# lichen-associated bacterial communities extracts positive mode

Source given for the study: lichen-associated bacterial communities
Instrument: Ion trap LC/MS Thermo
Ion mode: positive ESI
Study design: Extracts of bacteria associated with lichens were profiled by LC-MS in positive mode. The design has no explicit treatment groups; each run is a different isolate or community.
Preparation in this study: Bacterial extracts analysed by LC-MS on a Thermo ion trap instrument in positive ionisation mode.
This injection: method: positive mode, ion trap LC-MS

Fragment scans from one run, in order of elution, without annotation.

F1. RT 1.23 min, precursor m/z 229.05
68.74   1%
82.88   3%
100.67   3%
110.75   6%
114.93   1%
126.64   3%
128.17   4%
128.83   59%
140.86   15%
144.95   1%
146.23   6%
146.85   68%
187.24   1%
191.00   4%
192.94   11%
209.63   2%
210.89   100%
228.78   5%

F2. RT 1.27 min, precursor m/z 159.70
88.74   63%
106.68   10%
114.14   11%
114.80   48%
115.81   19%
120.63   12%
124.79   11%
125.49   12%
128.79   100%
129.99   15%
131.87   32%
135.98   22%
141.75   46%
145.53   9%
146.60   60%
147.35   13%
153.75   10%
159.60   57%

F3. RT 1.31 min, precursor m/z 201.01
101.01   3%
110.88   18%
128.74   100%
145.91   3%
146.80   19%
152.60   2%
164.96   2%
177.51   2%
181.98   3%
182.90   28%

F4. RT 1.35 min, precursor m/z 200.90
100.83   3%
110.90   16%
127.70   2%
128.79   100%
145.11   2%
146.13   1%
146.84   22%
152.67   2%
169.57   2%
182.92   33%
200.74   2%

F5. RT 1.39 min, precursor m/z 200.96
73.83   1%
100.32   2%
101.00   3%
109.69   1%
110.87   19%
126.62   1%
127.79   5%
128.78   100%
146.10   3%
146.81   24%
152.74   2%
159.17   1%
164.99   2%
177.45   2%
182.11   4%
182.90   35%
200.76   3%

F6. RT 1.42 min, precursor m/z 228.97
82.72   3%
100.89   3%
110.62   4%
127.98   2%
128.80   43%
140.09   3%
140.90   5%
145.97   4%
146.83   56%
191.28   1%
193.05   20%
197.92   1%
209.30   3%
210.85   100%
219.01   1%
228.70   3%

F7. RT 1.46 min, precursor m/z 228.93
70.86   5%
82.99   2%
100.83   9%
110.71   4%
128.81   61%
140.11   1%
140.90   19%
145.76   3%
146.79   91%
186.68   1%
192.94   15%
207.01   1%
209.60   5%
210.27   13%
210.93   100%
215.16   3%
228.63   3%

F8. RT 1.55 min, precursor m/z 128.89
83.14   1%
100.88   10%
109.08   2%
110.18   10%
110.89   100%
128.74   12%

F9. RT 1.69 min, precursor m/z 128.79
45.81   1%
82.65   1%
101.02   20%
108.22   2%
109.51   3%
110.88   100%
111.61   1%
128.76   12%

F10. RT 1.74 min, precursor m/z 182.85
85.97   1%
110.82   2%
128.81   16%
141.21   1%
141.88   25%
154.16   2%
155.10   1%
157.30   2%
158.14   2%
158.77   6%
159.61   100%
164.94   4%
176.19   1%
177.42   4%
182.77   4%

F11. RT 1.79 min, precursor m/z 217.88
91.10   11%
117.89   8%
128.74   10%
144.11   9%
145.43   18%
146.66   7%
154.81   10%
159.54   15%
160.85   29%
162.67   13%
170.55   30%
189.02   34%
190.09   10%
193.71   25%
200.28   14%
200.99   100%
217.52   8%
218.15   8%

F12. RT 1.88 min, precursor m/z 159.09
79.06   9%
88.73   53%
96.77   21%
107.00   48%
107.99   7%
113.78   6%
114.75   23%
124.72   82%
128.84   100%
129.79   7%
130.91   29%
131.55   6%
141.71   5%
145.55   7%
146.62   43%
147.72   12%
148.84   18%
153.40   8%
